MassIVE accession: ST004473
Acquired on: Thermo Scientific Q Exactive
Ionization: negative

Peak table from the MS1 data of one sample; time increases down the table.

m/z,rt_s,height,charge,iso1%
83.050,182,1.9e5,-,-
189.041,182,7.3e5,-,-
622.998,182,2.2e5,-,-
246.107,183,3.0e5,-,-
151.040,183,2.3e5,-,-
131.035,183,2.6e5,-,-
111.045,183,1.9e5,-,-
172.106,184,2.1e5,-,-
218.104,184,1.5e6,1,11
464.302,184,5.4e5,-,-
201.113,184,5.1e5,-,-
123.049,184,4.1e5,-,-
231.124,184,2.7e5,-,-
173.082,184,2.5e5,-,-
277.130,184,2.3e5,-,-
123.045,184,2.0e5,-,-
141.056,184,2.4e5,-,-
131.071,184,2.4e5,-,-
158.082,185,4.7e5,-,-
103.040,185,4.3e5,-,-
254.080,185,2.9e5,-,-
159.086,185,2.5e5,-,-
145.087,185,3.1e5,-,-
108.030,186,2.2e5,-,-
92.035,187,2.8e5,-,-
172.098,187,1.9e5,-,-
75.009,188,9.8e5,-,-
134.047,188,1.9e5,-,-
110.976,195,2.2e5,-,-
166.051,195,1.9e5,-,-
138.020,197,2.2e5,-,-
840.577,197,2.6e5,1,47
178.051,199,2.7e5,-,-
71.014,201,8.9e5,-,-
330.919,205,3.1e5,-,-
198.954,206,2.9e5,-,-
200.932,206,2.1e5,-,-
117.056,208,2.7e5,-,-
208.065,209,7.1e5,-,-
144.870,210,2.4e5,-,-
118.970,210,2.1e5,-,-
96.922,210,6.7e5,-,-
116.973,210,5.7e5,-,-
146.867,210,2.5e5,-,-
130.087,211,1.0e6,-,-
210.932,211,2.3e5,-,-
119.017,212,2.6e5,-,-
120.038,212,2.0e5,-,-
94.981,213,2.1e5,-,-
116.072,213,6.3e5,-,-
179.038,214,3.1e5,-,-
129.005,216,2.2e5,-,-
122.033,216,1.9e5,-,-
86.000,216,1.6e6,-,-
83.025,217,1.9e5,-,-
219.176,219,3.0e5,1,17
327.233,219,2.7e5,1,23
106.041,220,4.4e5,-,-
186.104,221,2.0e5,-,-
159.064,221,1.3e6,-,-
144.046,222,1.3e6,-,-
281.249,222,1.5e6,1,19
396.349,223,2.2e5,-,-
130.066,223,1.9e5,-,-
279.233,223,1.2e6,1,20
135.045,224,4.2e5,-,-
269.249,225,3.8e5,-,-
297.153,226,4.5e5,1,22
372.304,226,2.6e5,-,-
319.241,226,3.5e5,-,-
126.905,226,3.1e5,-,-
291.210,226,2.7e5,1,22
98.949,227,7.5e5,-,-
100.946,227,2.2e5,-,-
365.247,227,1.6e6,1,22
393.278,227,1.1e6,1,22
325.185,227,7.7e5,-,-
323.091,227,2.5e5,-,-
311.169,228,8.9e5,-,-
253.218,228,6.5e5,1,18
241.218,228,5.6e5,-,-
339.200,228,4.9e5,-,-
255.197,229,5.0e5,-,-
265.148,229,3.7e5,-,-
208.986,229,2.7e5,-,-
227.202,230,8.0e5,-,-
116.929,231,2.6e5,-,-
118.001,231,1.9e5,-,-
329.153,232,3.3e5,1,22
293.176,232,8.0e5,1,17
171.030,233,2.4e5,-,-
116.004,233,2.9e5,-,-
223.997,233,8.6e5,-,-
199.171,233,8.5e5,-,-
248.080,233,5.6e5,-,-
224.981,233,2.3e5,-,-
289.130,234,8.1e5,-,-
341.234,234,2.1e5,1,23
161.009,234,1.3e6,-,-
225.994,234,2.9e5,-,-
